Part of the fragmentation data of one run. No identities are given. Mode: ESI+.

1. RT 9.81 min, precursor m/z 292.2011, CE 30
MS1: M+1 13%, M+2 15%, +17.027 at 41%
mass/charge | 292.2009 | 274.1902 | 234.8822 | 218.1292 | 210.1306 | 209.1288 | 208.1456 | 149.0232 | 140.1425 | 126.0548 | 125.0714 | 120.0812 | 58.0659 | 57.0709
RA | 999 | 25 | 6 | 55 | 8 | 128 | 14 | 6 | 7 | 14 | 11 | 7 | 8 | 30

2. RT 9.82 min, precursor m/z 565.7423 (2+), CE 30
mass/charge | 1037.8688 | 369.1924 | 359.1226 | 322.1554 | 230.0783 | 223.1077 | 160.0600 | 159.0907 | 136.0760 | 121.0846 | 120.0811 | 102.0554 | 86.0969 | 84.0454
RA | 30 | 52 | 54 | 43 | 47 | 88 | 418 | 151 | 51 | 80 | 999 | 115 | 193 | 38

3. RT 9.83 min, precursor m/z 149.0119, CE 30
mass/charge | 128.0295 | 111.0233 | 107.9604 | 105.0337 | 84.9606
RA | 156 | 324 | 172 | 890 | 999

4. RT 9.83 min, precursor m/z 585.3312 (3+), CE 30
mass/charge | 1327.7169 | 1158.6685 | 1029.6097 | 931.5323 | 930.5275 | 774.4411 | 663.8766 | 661.3691 | 562.2926 | 298.1411 | 214.1182 | 197.0912 | 169.0974 | 141.1025
RA | 214 | 228 | 490 | 386 | 866 | 253 | 370 | 313 | 420 | 652 | 999 | 217 | 472 | 231

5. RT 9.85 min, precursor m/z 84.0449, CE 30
mass/charge | 84.0454 | 56.9655 | 56.0503 | 55.0552 | 53.0394
RA | 999 | 7 | 208 | 217 | 10

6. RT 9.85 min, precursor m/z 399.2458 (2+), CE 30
mass/charge | 177.1132 | 166.0912 | 155.0711 | 140.1441 | 133.0863 | 131.0711 | 122.0649 | 111.0444 | 99.0443 | 89.0604 | 87.0449 | 73.0295 | 69.0342 | 58.0659
RA | 134 | 91 | 128 | 111 | 519 | 57 | 137 | 151 | 109 | 999 | 241 | 55 | 204 | 183

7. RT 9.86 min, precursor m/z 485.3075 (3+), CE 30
mass/charge | 898.5653 | 801.5201 | 689.4467 | 688.4391 | 590.3644 | 589.3749 | 575.3516 | 556.3460 | 502.3406 | 327.2046 | 227.1150 | 199.1808 | 129.1024 | 115.0870
RA | 154 | 216 | 324 | 999 | 307 | 845 | 145 | 232 | 133 | 156 | 153 | 294 | 357 | 147

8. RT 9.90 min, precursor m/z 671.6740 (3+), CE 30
mass/charge | 1030.5189 | 1029.4844 | 867.4146 | 866.4220 | 725.3167 | 434.2135 | 433.7162 | 244.0932 | 242.1481 | 232.0739 | 225.1220 | 213.1588 | 204.0791 | 185.1643
RA | 342 | 537 | 375 | 927 | 439 | 338 | 395 | 557 | 858 | 342 | 670 | 999 | 408 | 736

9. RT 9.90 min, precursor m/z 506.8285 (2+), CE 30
mass/charge | 769.4777 | 768.4686 | 740.4642 | 669.4108 | 427.7811 | 427.2864 | 377.7485 | 371.2463 | 370.7440 | 321.2087 | 245.1856 | 88.0762 | 86.0969 | 72.0817
RA | 159 | 483 | 206 | 130 | 134 | 160 | 134 | 102 | 457 | 152 | 152 | 300 | 999 | 142

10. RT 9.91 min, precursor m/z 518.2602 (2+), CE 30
mass/charge | 563.1790 | 535.1779 | 400.1145 | 358.2528 | 357.2505 | 285.0880 | 260.1980 | 226.1561 | 170.0600 | 159.0922 | 136.0753 | 132.0811 | 130.0656 | 129.1019
RA | 136 | 181 | 212 | 121 | 874 | 233 | 222 | 914 | 760 | 999 | 424 | 256 | 231 | 849

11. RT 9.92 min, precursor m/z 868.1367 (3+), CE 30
mass/charge | 1576.8433 | 1575.8342 | 1105.6119 | 1104.6367 | 1005.5667 | 906.4855 | 769.4314 | 670.3644 | 472.2382 | 358.1690 | 341.1455 | 242.1482 | 230.1141 | 186.1238
RA | 310 | 310 | 339 | 553 | 332 | 275 | 349 | 267 | 788 | 903 | 745 | 407 | 999 | 259

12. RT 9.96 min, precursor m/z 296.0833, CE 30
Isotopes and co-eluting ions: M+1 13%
mass/charge | 296.0860 | 279.0786 | 278.0728 | 255.0464 | 237.0338 | 158.1172 | 140.1438 | 70.0473 | 58.0661
RA | 519 | 51 | 999 | 27 | 100 | 28 | 44 | 26 | 70

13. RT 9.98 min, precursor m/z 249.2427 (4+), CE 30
mass/charge | 576.5446 | 464.4189 | 358.8452 | 358.3429 | 302.2797 | 231.1379 | 224.0240 | 215.0187 | 204.1400 | 199.3196 | 161.0968 | 145.9669 | 141.1470 | 140.1437
RA | 111 | 233 | 75 | 150 | 111 | 62 | 204 | 72 | 73 | 48 | 229 | 94 | 61 | 999

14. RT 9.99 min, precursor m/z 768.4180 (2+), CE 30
mass/charge | 656.3646 | 543.2761 | 472.2415 | 454.2316 | 428.2605 | 427.2539 | 341.1469 | 330.2008 | 308.1970 | 244.1294 | 227.1020 | 211.1451 | 183.1496 | 129.1024
RA | 101 | 85 | 57 | 90 | 253 | 999 | 110 | 139 | 109 | 77 | 70 | 126 | 99 | 103

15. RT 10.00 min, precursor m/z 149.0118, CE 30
mass/charge | 105.9360 | 84.9604
RA | 355 | 999

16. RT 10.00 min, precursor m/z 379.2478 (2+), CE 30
mass/charge | 177.1129 | 155.0984 | 146.0941 | 134.0896 | 133.0863 | 124.0807 | 102.0677 | 90.0637 | 89.0604 | 87.0443 | 80.0550 | 73.0289 | 71.2126 | 58.0424
RA | 175 | 99 | 61 | 42 | 638 | 100 | 157 | 41 | 999 | 71 | 176 | 53 | 33 | 29

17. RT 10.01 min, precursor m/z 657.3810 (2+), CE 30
mass/charge | 1013.6140 | 1012.6038 | 985.5865 | 984.5920 | 803.4733 | 802.4540 | 775.4642 | 774.4697 | 704.3824 | 703.3931 | 302.1698 | 197.1278 | 183.1496 | 169.1328
RA | 335 | 802 | 416 | 999 | 199 | 519 | 130 | 449 | 131 | 239 | 855 | 862 | 214 | 926

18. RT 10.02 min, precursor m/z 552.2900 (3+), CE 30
mass/charge | 1140.5507 | 1027.4780 | 931.4185 | 899.3837 | 800.3160 | 365.2294 | 269.1624 | 251.1509 | 237.1347 | 233.1644 | 209.1406 | 156.0764 | 129.1017 | 120.0806
RA | 63 | 71 | 92 | 76 | 62 | 63 | 467 | 89 | 190 | 374 | 70 | 61 | 163 | 999

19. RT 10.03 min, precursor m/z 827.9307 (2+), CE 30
mass/charge | 1386.6993 | 1168.5610 | 1167.5471 | 931.4245 | 899.3811 | 800.3132 | 488.3214 | 470.3105 | 269.1620 | 251.1506 | 237.1350 | 233.1640 | 129.1029 | 120.0803
RA | 192 | 180 | 164 | 177 | 242 | 203 | 209 | 175 | 967 | 201 | 261 | 388 | 999 | 333

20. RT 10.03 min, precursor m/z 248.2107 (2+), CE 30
mass/charge | 357.2837 | 356.2800 | 342.2610 | 248.2110 | 204.1373 | 193.1238 | 140.1439 | 123.1164 | 99.0808 | 95.0863 | 81.0707 | 72.0817 | 58.0659 | 57.0709
RA | 101 | 643 | 420 | 689 | 75 | 87 | 263 | 251 | 68 | 75 | 123 | 430 | 999 | 60

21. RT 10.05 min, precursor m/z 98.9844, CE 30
mass/charge | 98.9845 | 83.0862 | 80.9745 | 71.0499 | 70.0662 | 69.0342 | 58.0294 | 56.0502 | 55.0551
RA | 999 | 11 | 6 | 10 | 9 | 6 | 7 | 6 | 11

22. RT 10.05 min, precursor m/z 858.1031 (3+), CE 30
mass/charge | 1064.6331 | 804.4766 | 790.9296 | 740.4448 | 621.3846 | 518.8170 | 484.2124 | 313.1515 | 277.1135 | 276.1345 | 261.1613 | 233.1638 | 216.0963 | 212.1031
RA | 339 | 228 | 206 | 188 | 216 | 239 | 191 | 193 | 490 | 872 | 539 | 999 | 208 | 269

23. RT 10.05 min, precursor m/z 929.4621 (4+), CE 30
mass/charge | 1289.5830 | 1288.5839 | 1231.5908 | 1133.4994 | 1132.5160 | 1130.5372 | 1056.5740 | 1002.4888 | 1001.4579 | 903.4128 | 902.4069 | 826.4948 | 678.3029 | 583.3528
RA | 511 | 753 | 279 | 409 | 955 | 207 | 214 | 318 | 468 | 248 | 999 | 253 | 288 | 242

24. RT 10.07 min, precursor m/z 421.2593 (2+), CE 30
mass/charge | 177.1132 | 155.0711 | 150.0272 | 149.0232 | 133.0864 | 99.0443 | 89.0604 | 87.0449 | 86.1053 | 85.1017 | 72.0899 | 71.0863 | 70.4023 | 69.0342
RA | 134 | 111 | 245 | 383 | 639 | 141 | 999 | 242 | 129 | 382 | 201 | 675 | 144 | 300

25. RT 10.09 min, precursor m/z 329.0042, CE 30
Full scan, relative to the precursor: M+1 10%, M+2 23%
mass/charge | 176.9903 | 174.9927 | 98.9844 | 97.0654
RA | 46 | 110 | 999 | 22

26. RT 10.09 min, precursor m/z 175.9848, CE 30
mass/charge | 161.9691 | 143.9593 | 133.9745 | 132.9672 | 131.0361 | 130.0326 | 117.9801 | 116.9716 | 115.9644 | 114.9571 | 89.0255 | 88.0221 | 84.9603 | 74.9383
RA | 60 | 44 | 29 | 94 | 67 | 895 | 192 | 101 | 128 | 217 | 42 | 999 | 87 | 32

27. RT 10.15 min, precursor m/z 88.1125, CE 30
mass/charge | 72.9987 | 72.0816 | 71.0499 | 70.0662 | 69.0707 | 68.0504 | 60.0818 | 56.0503
RA | 99 | 45 | 24 | 999 | 35 | 22 | 26 | 41

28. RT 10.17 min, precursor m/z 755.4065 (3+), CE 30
mass/charge | 1504.8176 | 1503.7662 | 1446.7587 | 1261.6880 | 1134.6224 | 1133.6195 | 1030.5817 | 1002.0377 | 1001.5565 | 285.1538 | 263.1380 | 236.1471 | 235.1455 | 172.0704
RA | 209 | 202 | 135 | 143 | 159 | 239 | 153 | 154 | 179 | 202 | 206 | 170 | 999 | 158

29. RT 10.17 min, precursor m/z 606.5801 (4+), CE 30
mass/charge | 1031.5551 | 783.9092 | 688.0408 | 687.7158 | 687.3909 | 684.3754 | 678.7053 | 628.0189 | 627.6757 | 330.1830 | 243.1339 | 229.1181 | 225.1219 | 183.1119
RA | 203 | 276 | 286 | 225 | 212 | 304 | 217 | 215 | 442 | 440 | 382 | 999 | 529 | 713

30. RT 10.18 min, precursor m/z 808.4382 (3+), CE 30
mass/charge | 1091.5831 | 1075.6124 | 1075.0876 | 1035.5574 | 1035.0453 | 1034.5472 | 971.5151 | 971.0070 | 970.5159 | 958.5011 | 243.1340 | 229.1179 | 225.1221 | 183.1120
RA | 475 | 367 | 347 | 330 | 636 | 633 | 350 | 530 | 682 | 607 | 557 | 918 | 999 | 334

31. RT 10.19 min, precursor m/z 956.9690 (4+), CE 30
mass/charge | 2279.7605 | 1921.2843 | 1300.0741 | 1118.0590 | 1117.5627 | 1117.0669 | 1050.5413 | 1005.5364 | 994.4990 | 993.9638 | 902.4607 | 901.4330 | 614.3346 | 347.1411
RA | 325 | 367 | 304 | 335 | 999 | 450 | 445 | 417 | 307 | 342 | 305 | 321 | 312 | 461

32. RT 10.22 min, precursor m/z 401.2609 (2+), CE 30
mass/charge | 199.1275 | 177.1133 | 169.0870 | 155.0986 | 146.0941 | 133.0863 | 124.0807 | 102.0677 | 89.0604 | 88.0762 | 87.0451 | 80.0550 | 73.0295 | 69.7734
RA | 36 | 239 | 37 | 109 | 51 | 789 | 163 | 182 | 999 | 46 | 76 | 138 | 55 | 125

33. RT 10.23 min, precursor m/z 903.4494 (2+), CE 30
mass/charge | 1565.7319 | 1564.7467 | 1453.6664 | 1452.6736 | 1451.6765 | 1365.6232 | 1364.6261 | 1278.5996 | 1277.6046 | 355.2346 | 337.2238 | 242.1510 | 171.1130 | 129.1028
RA | 95 | 151 | 111 | 377 | 611 | 117 | 194 | 226 | 448 | 208 | 205 | 124 | 75 | 999

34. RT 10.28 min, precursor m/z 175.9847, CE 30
mass/charge | 161.9689 | 143.9586 | 132.9671 | 131.0359 | 130.0325 | 117.9800 | 116.9717 | 115.9643 | 114.9570 | 89.0254 | 88.0221 | 84.9603 | 74.9384 | 59.0501
RA | 61 | 43 | 82 | 53 | 900 | 184 | 88 | 108 | 219 | 41 | 999 | 80 | 26 | 27

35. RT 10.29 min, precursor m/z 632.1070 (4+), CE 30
mass/charge | 1327.7489 | 1326.7446 | 1158.6309 | 1029.6056 | 931.5260 | 930.5323 | 775.4435 | 774.4377 | 744.4164 | 664.3765 | 663.8765 | 661.3661 | 562.2913 | 298.1407
RA | 366 | 557 | 258 | 380 | 426 | 999 | 255 | 693 | 266 | 317 | 288 | 600 | 781 | 495

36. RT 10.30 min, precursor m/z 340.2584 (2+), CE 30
mass/charge | 566.4259 | 453.3392 | 436.3139 | 435.3314 | 331.2556 | 322.2493 | 228.1607 | 226.1926 | 209.1652 | 115.0952 | 114.0910 | 113.1081 | 96.0807 | 58.0659
RA | 167 | 145 | 128 | 90 | 47 | 118 | 69 | 63 | 104 | 66 | 999 | 55 | 48 | 62

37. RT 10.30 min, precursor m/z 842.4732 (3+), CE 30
mass/charge | 1328.7560 | 1327.7614 | 1326.7520 | 1029.6028 | 958.5277 | 931.5262 | 930.5333 | 857.4903 | 774.4586 | 744.4158 | 661.3642 | 562.2911 | 298.1403 | 283.1761
RA | 284 | 781 | 999 | 360 | 348 | 334 | 765 | 290 | 385 | 315 | 327 | 375 | 308 | 283

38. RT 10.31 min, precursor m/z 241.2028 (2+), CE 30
mass/charge | 464.3698 | 343.2673 | 342.2625 | 241.2040 | 140.1443 | 124.1203 | 123.1167 | 121.1010 | 95.0863 | 84.0813 | 81.0707 | 70.2334 | 59.0696 | 58.0659
RA | 28 | 158 | 843 | 395 | 95 | 26 | 324 | 27 | 29 | 59 | 111 | 30 | 23 | 999

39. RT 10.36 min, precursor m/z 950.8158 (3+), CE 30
mass/charge | 1464.7749 | 1216.6027 | 1073.5513 | 970.4920 | 841.4559 | 759.3748 | 614.2625 | 542.2446 | 495.2616 | 349.1496 | 314.1683 | 247.1048 | 242.1505 | 240.1343
RA | 254 | 258 | 341 | 251 | 216 | 204 | 206 | 278 | 312 | 463 | 262 | 282 | 999 | 475

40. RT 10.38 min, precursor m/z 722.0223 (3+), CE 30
mass/charge | 1031.4922 | 917.4560 | 916.4553 | 867.4146 | 698.3398 | 697.8500 | 697.3432 | 415.1448 | 363.2029 | 341.1462 | 276.1692 | 247.1301 | 213.0880 | 201.1225
RA | 551 | 345 | 434 | 393 | 317 | 439 | 401 | 317 | 737 | 751 | 999 | 761 | 445 | 550

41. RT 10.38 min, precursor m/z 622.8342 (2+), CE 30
mass/charge | 965.5220 | 853.4593 | 852.4499 | 740.3686 | 739.3789 | 554.2857 | 280.1290 | 263.1016 | 246.0765 | 221.0923 | 166.0871 | 129.1024 | 120.0813 | 86.0970
RA | 145 | 175 | 516 | 143 | 390 | 149 | 230 | 259 | 259 | 219 | 256 | 152 | 546 | 999

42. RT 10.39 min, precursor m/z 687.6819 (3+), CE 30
mass/charge | 1383.6611 | 1073.1179 | 675.3506 | 575.2468 | 477.2449 | 444.1555 | 329.4956 | 327.2045 | 242.1516 | 200.1387 | 171.1134 | 156.8259 | 143.1181
RA | 111 | 119 | 539 | 106 | 160 | 120 | 99 | 119 | 237 | 87 | 851 | 95 | 999

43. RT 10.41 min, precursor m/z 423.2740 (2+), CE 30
mass/charge | 177.1129 | 175.0962 | 155.0986 | 134.0896 | 133.0864 | 131.0710 | 124.0809 | 111.0732 | 102.0680 | 90.0637 | 89.0604 | 87.0451 | 80.0549 | 73.0289
RA | 189 | 37 | 97 | 36 | 743 | 81 | 148 | 40 | 195 | 36 | 999 | 81 | 156 | 71

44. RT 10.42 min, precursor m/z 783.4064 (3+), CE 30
mass/charge | 971.5244 | 971.0113 | 957.5184 | 957.0093 | 935.9943 | 935.4814 | 516.2355 | 403.1414 | 385.1381 | 290.0993 | 272.0888 | 243.1340 | 201.0879 | 197.1283
RA | 482 | 494 | 305 | 389 | 301 | 267 | 360 | 549 | 333 | 468 | 343 | 999 | 347 | 525

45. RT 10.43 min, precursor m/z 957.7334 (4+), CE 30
mass/charge | 1567.7371 | 1330.1517 | 1290.6117 | 1289.6008 | 1288.5781 | 1167.0551 | 1133.4994 | 1132.5175 | 1002.4587 | 1001.4673 | 903.4128 | 902.4067 | 815.3632 | 566.7576
RA | 230 | 213 | 265 | 497 | 689 | 273 | 504 | 999 | 351 | 585 | 358 | 903 | 315 | 225

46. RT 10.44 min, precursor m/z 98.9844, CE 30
mass/charge | 98.9845 | 83.0862 | 71.9270 | 71.0499 | 58.0659 | 55.0551
RA | 999 | 10 | 10 | 9 | 6 | 8

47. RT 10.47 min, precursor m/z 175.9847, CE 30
mass/charge | 161.9709 | 143.9587 | 132.9670 | 131.0358 | 130.0326 | 117.9801 | 116.9717 | 115.9643 | 114.9571 | 89.0256 | 88.0221 | 84.9604 | 74.9385 | 59.0502
RA | 45 | 31 | 70 | 60 | 903 | 159 | 73 | 107 | 162 | 42 | 999 | 74 | 27 | 34

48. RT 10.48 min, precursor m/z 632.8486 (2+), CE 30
mass/charge | 905.4771 | 520.2773 | 392.1815 | 386.2019 | 368.1920 | 358.2078 | 340.1987 | 261.1615 | 242.1874 | 234.1669 | 233.1641 | 227.1020 | 129.1024 | 120.0812
RA | 102 | 171 | 220 | 139 | 177 | 116 | 100 | 617 | 135 | 156 | 999 | 162 | 595 | 874

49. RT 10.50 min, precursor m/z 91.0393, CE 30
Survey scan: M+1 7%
mass/charge | 77.0409 | 73.0462 | 72.0817 | 70.0657 | 65.0395 | 59.0307 | 58.0345
RA | 254 | 269 | 999 | 49 | 38 | 517 | 64

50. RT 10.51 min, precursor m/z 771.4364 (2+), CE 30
mass/charge | 1241.6962 | 1240.7015 | 1213.7097 | 1212.7078 | 1031.5842 | 1030.5797 | 1003.5712 | 1002.5770 | 932.5012 | 931.5027 | 903.5128 | 302.1690 | 197.1276 | 169.1328
RA | 289 | 494 | 551 | 872 | 257 | 524 | 309 | 638 | 162 | 401 | 211 | 999 | 956 | 946

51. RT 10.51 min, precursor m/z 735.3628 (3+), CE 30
mass/charge | 1342.7094 | 1341.6833 | 1211.5874 | 1210.6281 | 814.8998 | 814.3926 | 800.4020 | 462.1661 | 359.1613 | 246.1461 | 244.1294 | 226.1186 | 216.0993 | 209.0922
RA | 363 | 544 | 448 | 328 | 409 | 481 | 477 | 369 | 353 | 390 | 392 | 999 | 400 | 744

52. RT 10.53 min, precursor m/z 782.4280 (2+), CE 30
mass/charge | 979.5321 | 782.4333 | 773.9318 | 773.4216 | 739.4139 | 738.9189 | 716.4122 | 715.9053 | 668.8727 | 668.3750 | 229.1196 | 201.1241 | 197.1290 | 169.1337
RA | 47 | 999 | 84 | 91 | 96 | 119 | 84 | 106 | 47 | 124 | 50 | 50 | 50 | 46

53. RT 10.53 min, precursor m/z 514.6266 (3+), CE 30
mass/charge | 1031.5552 | 1030.5592 | 1003.5739 | 1002.5494 | 932.5039 | 931.4897 | 784.4301 | 466.2547 | 229.1181 | 201.1225 | 197.1279 | 183.1496 | 169.1334 | 120.0812
RA | 433 | 979 | 364 | 435 | 360 | 999 | 356 | 479 | 362 | 397 | 363 | 329 | 546 | 435

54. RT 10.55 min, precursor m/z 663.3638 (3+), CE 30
mass/charge | 1263.7307 | 1165.6566 | 1164.6371 | 1009.5405 | 1008.5399 | 895.4590 | 797.4037 | 796.3986 | 781.4172 | 780.9170 | 298.1404 | 214.1190 | 197.0911 | 169.0981
RA | 176 | 270 | 564 | 194 | 380 | 336 | 188 | 491 | 195 | 305 | 538 | 999 | 189 | 367

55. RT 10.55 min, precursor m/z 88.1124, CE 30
mass/charge | 72.9988 | 72.0452 | 70.0657 | 69.0707 | 60.0818 | 56.0502
RA | 117 | 36 | 999 | 32 | 27 | 31

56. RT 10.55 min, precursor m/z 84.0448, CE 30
mass/charge | 84.0447 | 71.9525 | 56.0503 | 55.0552 | 53.0394
RA | 999 | 9 | 205 | 212 | 6

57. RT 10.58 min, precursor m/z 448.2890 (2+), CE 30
mass/charge | 737.4729 | 736.4963 | 569.3547 | 568.3628 | 540.3597 | 455.2726 | 197.1279 | 169.1337 | 149.0232 | 132.1017 | 86.0970 | 71.4102 | 71.0863 | 70.0657
RA | 76 | 176 | 188 | 774 | 295 | 195 | 124 | 167 | 71 | 168 | 426 | 84 | 83 | 999

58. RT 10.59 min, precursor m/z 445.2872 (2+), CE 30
mass/charge | 177.1128 | 169.0870 | 155.0986 | 146.0941 | 133.0864 | 124.0810 | 113.0602 | 102.0679 | 97.7355 | 89.0604 | 88.0762 | 87.0443 | 80.0550 | 73.0289
RA | 238 | 47 | 122 | 66 | 633 | 91 | 51 | 102 | 90 | 999 | 73 | 109 | 100 | 48

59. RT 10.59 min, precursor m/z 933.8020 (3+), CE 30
mass/charge | 1787.8466 | 1786.9149 | 1600.8088 | 1358.7169 | 1357.7200 | 1275.1411 | 1244.6478 | 519.2881 | 368.1919 | 302.1002 | 285.1538 | 263.1383 | 253.1176 | 235.1452
RA | 200 | 128 | 141 | 136 | 164 | 135 | 127 | 149 | 140 | 176 | 230 | 353 | 496 | 999

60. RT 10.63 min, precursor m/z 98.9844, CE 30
mass/charge | 98.9845 | 83.0862 | 81.0707 | 71.9270 | 71.0499 | 70.0662 | 55.0551 | 53.0398
RA | 999 | 14 | 6 | 10 | 12 | 6 | 10 | 6

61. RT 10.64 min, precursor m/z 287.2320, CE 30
mass/charge | 243.1585 | 242.1767 | 225.1476 | 185.1739 | 184.1690 | 177.0680 | 161.1335 | 160.9765 | 135.0797 | 124.9998 | 119.0861 | 107.0491 | 85.0296 | 63.0007
RA | 145 | 40 | 26 | 47 | 999 | 77 | 25 | 22 | 66 | 30 | 158 | 26 | 62 | 34

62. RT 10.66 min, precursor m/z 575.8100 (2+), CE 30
mass/charge | 686.3836 | 587.3152 | 488.2522 | 341.1828 | 277.1167 | 250.1275 | 249.1246 | 213.0880 | 133.0865 | 129.1024 | 120.0810 | 89.0605 | 86.0970 | 84.0812
RA | 162 | 226 | 383 | 260 | 999 | 112 | 756 | 145 | 143 | 125 | 719 | 180 | 456 | 161

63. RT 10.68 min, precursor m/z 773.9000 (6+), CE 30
mass/charge | 1216.6024 | 1085.2219 | 1078.5730 | 1072.5844 | 1014.5174 | 970.4918 | 944.5248 | 932.9899 | 817.4209 | 816.4227 | 746.3851 | 745.3794 | 633.3062 | 632.3073
RA | 224 | 225 | 210 | 330 | 291 | 214 | 530 | 229 | 465 | 999 | 286 | 882 | 334 | 928

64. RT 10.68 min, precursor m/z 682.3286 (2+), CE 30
mass/charge | 890.3182 | 727.2699 | 417.1416 | 357.2517 | 260.1959 | 244.1656 | 226.1537 | 183.0768 | 172.1089 | 159.0925 | 155.0819 | 136.0758 | 129.1022 | 102.0552
RA | 195 | 328 | 184 | 999 | 332 | 140 | 980 | 133 | 193 | 451 | 289 | 196 | 985 | 142

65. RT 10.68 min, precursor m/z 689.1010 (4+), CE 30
mass/charge | 726.7081 | 726.3737 | 721.0373 | 681.0255 | 666.3494 | 665.3390 | 641.7951 | 636.8126 | 636.3099 | 628.3175 | 627.7950 | 550.3093 | 287.1508 | 229.1181
RA | 956 | 999 | 483 | 605 | 397 | 703 | 576 | 656 | 621 | 500 | 549 | 445 | 360 | 376

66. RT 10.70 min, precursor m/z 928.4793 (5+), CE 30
mass/charge | 1118.8395 | 1118.5909 | 1118.3427 | 1085.5526 | 1084.8829 | 1078.5730 | 1070.0568 | 944.5234 | 932.5035 | 817.4207 | 816.4187 | 746.3851 | 745.3796 | 632.3095
RA | 334 | 402 | 317 | 495 | 362 | 302 | 335 | 489 | 295 | 353 | 999 | 302 | 693 | 684

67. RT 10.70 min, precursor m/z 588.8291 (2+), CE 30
mass/charge | 1033.5693 | 948.5067 | 763.4601 | 517.2962 | 329.1499 | 299.1342 | 233.1645 | 188.1023 | 186.0878 | 136.0760 | 120.0812 | 116.0709 | 114.0553 | 86.0970
RA | 216 | 204 | 225 | 259 | 204 | 252 | 434 | 223 | 376 | 346 | 404 | 999 | 370 | 352

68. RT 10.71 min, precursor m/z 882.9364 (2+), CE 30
mass/charge | 815.4703 | 507.2309 | 506.2256 | 475.1849 | 435.1924 | 360.1568 | 296.1973 | 262.1045 | 245.0763 | 217.1338 | 197.1284 | 147.0759 | 130.0499 | 129.1028
RA | 209 | 215 | 927 | 229 | 365 | 999 | 254 | 747 | 293 | 430 | 312 | 497 | 472 | 264

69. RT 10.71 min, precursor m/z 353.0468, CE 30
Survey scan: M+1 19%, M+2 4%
mass/charge | 353.0493 | 123.0816 | 109.0647 | 76.0438
RA | 999 | 9 | 10 | 9

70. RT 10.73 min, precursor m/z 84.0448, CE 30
mass/charge | 84.0454 | 71.9525 | 56.9655 | 56.0503 | 55.0552
RA | 999 | 10 | 6 | 200 | 217

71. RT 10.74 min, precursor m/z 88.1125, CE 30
mass/charge | 72.9988 | 72.0817 | 71.0692 | 70.0662 | 69.0707 | 68.0504 | 60.0818 | 56.0503
RA | 114 | 28 | 23 | 999 | 30 | 23 | 28 | 47

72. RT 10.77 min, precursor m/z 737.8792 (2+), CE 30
mass/charge | 1246.6078 | 1175.5896 | 1077.5439 | 1076.5442 | 962.5218 | 961.5076 | 776.4562 | 775.4503 | 565.3018 | 300.1575 | 230.1213 | 229.1181 | 201.1225 | 143.1175
RA | 97 | 111 | 230 | 510 | 201 | 447 | 358 | 999 | 84 | 536 | 89 | 843 | 778 | 116

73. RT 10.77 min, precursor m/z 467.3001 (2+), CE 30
mass/charge | 178.1145 | 177.1132 | 155.0986 | 133.0864 | 131.0710 | 124.0810 | 110.8958 | 102.3129 | 102.0681 | 96.5496 | 89.0604 | 87.0451 | 80.0550 | 73.0289
RA | 41 | 216 | 63 | 614 | 37 | 97 | 33 | 36 | 218 | 33 | 999 | 98 | 136 | 53

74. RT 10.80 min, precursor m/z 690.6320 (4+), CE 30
mass/charge | 1165.6533 | 1164.6372 | 1009.5611 | 1008.5392 | 896.4642 | 895.4570 | 797.4036 | 796.4000 | 781.4207 | 780.9238 | 744.4137 | 298.1402 | 283.1774 | 197.1279
RA | 344 | 817 | 339 | 628 | 351 | 779 | 315 | 999 | 604 | 601 | 352 | 493 | 327 | 284

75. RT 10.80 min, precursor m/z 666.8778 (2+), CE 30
mass/charge | 794.4011 | 591.2770 | 478.1957 | 461.1689 | 426.2744 | 407.1514 | 315.1319 | 313.1888 | 285.1904 | 242.1512 | 204.1345 | 197.1279 | 185.1284 | 129.1024
RA | 222 | 236 | 279 | 195 | 184 | 189 | 249 | 653 | 205 | 999 | 314 | 192 | 227 | 578

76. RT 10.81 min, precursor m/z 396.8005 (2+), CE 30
mass/charge | 566.4212 | 565.4421 | 548.4166 | 453.3423 | 436.3151 | 435.3302 | 387.7950 | 341.2426 | 322.2493 | 228.1618 | 226.1926 | 209.1661 | 115.0952 | 114.0922
RA | 130 | 74 | 89 | 93 | 68 | 116 | 129 | 92 | 148 | 122 | 97 | 140 | 69 | 999

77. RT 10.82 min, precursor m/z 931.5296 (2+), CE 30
mass/charge | 1534.8281 | 1464.8176 | 1463.8224 | 1435.8087 | 1300.7351 | 1085.6632 | 972.5600 | 690.4279 | 328.2220 | 231.1712 | 213.1588 | 197.1280 | 169.1332 | 136.0766
RA | 200 | 183 | 218 | 167 | 243 | 138 | 148 | 206 | 620 | 155 | 151 | 916 | 999 | 324

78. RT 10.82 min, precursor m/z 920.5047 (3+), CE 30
mass/charge | 1562.8446 | 1561.8662 | 1560.8232 | 1165.6542 | 1164.6370 | 1008.5343 | 958.5352 | 895.4559 | 797.3960 | 796.3986 | 780.9187 | 630.3665 | 298.1414 | 283.1770
RA | 302 | 720 | 999 | 547 | 785 | 617 | 497 | 682 | 372 | 887 | 322 | 335 | 570 | 502

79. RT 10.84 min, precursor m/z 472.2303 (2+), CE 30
mass/charge | 525.2675 | 454.2338 | 343.2000 | 326.1685 | 315.1315 | 314.1156 | 211.1454 | 203.1395 | 183.1494 | 114.0552 | 90.0555 | 86.0969 | 76.0223 | 70.0660
RA | 151 | 215 | 66 | 257 | 82 | 63 | 58 | 60 | 105 | 163 | 250 | 999 | 250 | 151

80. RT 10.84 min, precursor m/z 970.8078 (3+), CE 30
mass/charge | 1632.8083 | 1389.6849 | 1284.6519 | 1283.6481 | 1283.1248 | 1274.6230 | 1102.0294 | 1095.5695 | 993.5480 | 346.1616 | 249.1063 | 244.1294 | 226.1183 | 212.1030
RA | 262 | 540 | 267 | 262 | 334 | 304 | 232 | 237 | 220 | 999 | 261 | 283 | 291 | 211

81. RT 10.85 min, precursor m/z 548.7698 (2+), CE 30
mass/charge | 702.1713 | 526.0998 | 216.0993 | 209.2809 | 166.8755 | 165.8215 | 161.0928 | 155.4914 | 139.7170 | 120.0812 | 102.0552 | 90.0556 | 86.0969
RA | 157 | 153 | 169 | 132 | 136 | 137 | 326 | 130 | 146 | 142 | 230 | 161 | 999

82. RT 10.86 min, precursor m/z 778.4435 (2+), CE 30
mass/charge | 1241.6970 | 1240.7006 | 1213.7041 | 1212.7072 | 1031.5808 | 1030.5770 | 1003.5718 | 1002.5735 | 931.5027 | 903.5128 | 316.1846 | 211.1451 | 197.1280 | 169.1332
RA | 288 | 391 | 466 | 719 | 211 | 440 | 221 | 511 | 286 | 175 | 592 | 138 | 899 | 999

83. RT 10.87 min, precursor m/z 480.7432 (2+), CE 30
mass/charge | 735.2934 | 525.2653 | 454.2317 | 326.1685 | 288.9733 | 165.7182 | 116.7261 | 114.0553 | 101.0603 | 97.0654 | 90.0556 | 86.0969 | 76.0223 | 72.5806
RA | 106 | 318 | 241 | 272 | 100 | 100 | 108 | 104 | 100 | 159 | 282 | 999 | 420 | 144

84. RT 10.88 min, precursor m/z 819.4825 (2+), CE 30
mass/charge | 1210.7080 | 1209.7000 | 1024.6144 | 911.5284 | 582.4053 | 469.3158 | 429.2692 | 298.1747 | 280.1646 | 219.1344 | 211.1425 | 201.1225 | 183.1499 | 129.1031
RA | 193 | 391 | 189 | 230 | 194 | 235 | 663 | 440 | 161 | 335 | 778 | 181 | 999 | 349

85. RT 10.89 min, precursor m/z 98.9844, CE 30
mass/charge | 98.9845 | 83.0862 | 75.9797 | 71.0499 | 70.0662 | 58.0294 | 55.0551
RA | 999 | 11 | 5 | 15 | 6 | 6 | 11

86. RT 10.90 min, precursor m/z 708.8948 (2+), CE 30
mass/charge | 1071.5859 | 1044.5605 | 1043.6093 | 972.5026 | 955.5272 | 954.5306 | 857.4937 | 787.4183 | 786.4134 | 393.7171 | 247.1270 | 215.1025 | 187.1080 | 129.1024
RA | 620 | 425 | 999 | 478 | 321 | 892 | 452 | 313 | 650 | 356 | 495 | 460 | 388 | 330

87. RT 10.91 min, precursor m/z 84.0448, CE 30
mass/charge | 84.0454 | 71.9530 | 56.9655 | 56.0503 | 55.0552
RA | 999 | 5 | 11 | 209 | 192

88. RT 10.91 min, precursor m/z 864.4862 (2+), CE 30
mass/charge | 1241.6934 | 1240.7020 | 1213.7037 | 1212.7070 | 1031.5791 | 1030.5793 | 1003.5730 | 1002.5765 | 931.5018 | 488.2689 | 284.1602 | 266.1513 | 197.1283 | 169.1333
RA | 608 | 905 | 403 | 935 | 450 | 999 | 365 | 785 | 429 | 404 | 484 | 866 | 407 | 525

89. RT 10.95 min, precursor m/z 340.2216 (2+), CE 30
mass/charge | 416.2608 | 176.1292 | 159.1214 | 158.1171 | 153.0903 | 125.0966 | 116.0709 | 113.0602 | 98.0965 | 97.0655 | 89.0604 | 72.0817 | 69.0707 | 59.0501
RA | 177 | 91 | 77 | 999 | 86 | 91 | 203 | 99 | 129 | 150 | 148 | 76 | 90 | 228

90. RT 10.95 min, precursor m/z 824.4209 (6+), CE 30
mass/charge | 1247.6498 | 1216.5909 | 1120.5415 | 1119.5474 | 1049.5092 | 1048.5048 | 936.4296 | 935.4209 | 878.3983 | 611.3279 | 578.3214 | 577.3184 | 494.2802 | 394.2054
RA | 257 | 237 | 522 | 750 | 437 | 703 | 541 | 999 | 290 | 326 | 247 | 736 | 315 | 284

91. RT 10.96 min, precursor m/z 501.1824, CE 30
mass/charge | 335.1028 | 301.1166 | 279.0781 | 220.0422 | 217.0632 | 202.0728 | 176.0716 | 168.0326 | 160.0430 | 148.0752 | 122.0278 | 120.0812 | 114.0368 | 88.0762
RA | 104 | 54 | 43 | 60 | 175 | 88 | 417 | 108 | 999 | 74 | 140 | 48 | 89 | 47

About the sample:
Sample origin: Homo sapiens
Acquired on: Agilent 6545 QTOF
Material: breast cancer cells
Genotype: KDM2B knockdown (shKDM2B)
Strain: MDA-MB-231
Extract: 80% methanol
Run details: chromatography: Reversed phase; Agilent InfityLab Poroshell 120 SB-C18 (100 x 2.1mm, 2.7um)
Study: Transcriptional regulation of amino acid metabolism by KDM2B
